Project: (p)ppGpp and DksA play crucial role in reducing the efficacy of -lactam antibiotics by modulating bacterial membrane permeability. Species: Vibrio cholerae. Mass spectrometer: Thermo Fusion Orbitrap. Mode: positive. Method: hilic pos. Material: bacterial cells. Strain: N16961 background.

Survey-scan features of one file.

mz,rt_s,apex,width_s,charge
442.6551,695,5.5e3,20,-
315.2122,695,5.2e3,99,-
356.7722,699,7.1e3,137,-
482.6555,699,6.1e3,231,-
596.7033,699,5.3e3,57,-
584.6094,699,5.3e3,25,-
350.7642,701,1.2e4,286,-
176.0931,701,9.5e3,76,-
125.0962,701,5.8e3,34,-
306.2428,706,7.4e3,176,-
544.6558,706,6.7e3,32,-
170.8592,706,5.7e3,28,-
191.1278,706,5.2e3,12,-
368.8621,708,5.8e3,67,-
308.7720,710,1.0e4,289,-
195.1228,710,1.0e4,11,-
536.6035,710,5.5e3,66,-
252.9189,710,5.5e3,21,-
101.0711,710,5.3e3,59,-
611.1841,711,6.5e3,11,-
310.8204,711,5.9e3,130,-
416.2149,711,5.7e3,73,-
390.7179,711,5.6e3,23,-
144.1020,711,5.5e3,147,-
446.6787,713,5.4e3,20,-
309.2466,715,8.7e3,50,-
268.1041,717,5.8e3,206,-
195.1228,718,1.1e4,12,-
251.9811,718,5.8e3,21,-
201.0264,718,5.7e3,27,-
252.8055,720,1.1e4,275,-
460.6263,720,6.3e3,165,-
684.5652,720,5.3e3,51,-
450.7206,724,8.2e3,99,-
104.0788,724,5.3e3,83,-
352.7619,726,8.5e3,313,-
611.1847,726,5.2e3,20,-
588.6511,727,5.7e3,64,-
195.1228,729,1.4e4,7,-
276.2534,729,9.0e3,35,-
200.8939,729,6.0e3,101,-
336.7879,731,5.8e3,82,-
129.1387,733,5.9e3,57,-
195.1227,734,1.1e4,12,-
125.1074,734,8.0e3,300,-
331.0450,734,7.1e3,128,-
84.0445,734,5.9e3,51,-
212.8422,738,5.7e3,28,-
348.7591,738,5.6e3,119,-
111.0918,738,5.2e3,73,-
355.0116,742,5.6e3,116,-
141.0911,742,5.4e3,37,-
426.6944,743,9.3e3,431,-
457.2716,745,5.4e3,96,-
136.1050,747,1.2e4,744,-
392.6518,747,6.9e3,192,-
482.6555,749,5.9e3,82,-
276.2534,752,9.1e3,48,-
390.6600,752,6.3e3,48,-
137.1074,752,5.6e3,35,-
442.6551,754,5.9e3,21,-
203.0855,759,1.4e4,236,-
586.6536,761,5.4e3,51,-
394.3469,763,5.9e3,140,-
122.0601,763,5.5e3,34,-
236.1574,763,5.3e3,28,-
181.0285,765,6.2e4,566,-
408.7410,765,6.4e3,137,-
235.1904,765,6.0e3,34,-
234.8399,768,6.1e3,39,-
320.3160,770,5.4e3,14,-
334.8646,773,5.9e3,25,-
584.6092,777,6.3e3,98,-
398.6440,777,6.0e3,238,-
152.0706,777,5.7e3,16,-
235.1904,779,6.2e3,162,-
138.0662,779,6.0e3,23,-
544.5120,779,5.6e3,18,-
277.2653,781,2.6e4,747,-
323.2987,781,7.2e3,206,-
146.0812,782,1.1e4,653,-
316.7857,784,5.9e3,23,-
269.2476,784,5.9e3,45,-
368.8621,786,5.9e3,16,-
116.0529,788,6.0e3,73,-
372.3191,789,6.3e3,59,-
203.0811,791,1.2e4,332,-
195.1229,793,1.4e4,66,-
344.7432,795,5.4e3,100,-
276.8316,799,1.0e4,453,-
276.2534,799,9.3e3,29,-
170.8592,799,6.0e3,25,-
372.8300,799,5.9e3,39,-
87.0442,799,5.3e3,55,-
146.1652,800,2.0e4,689,-
72.0445,800,6.8e3,41,-
371.1013,800,6.5e3,165,-
126.0550,800,5.7e3,149,-
562.6273,804,5.9e3,110,-
98.0602,804,5.9e3,123,-
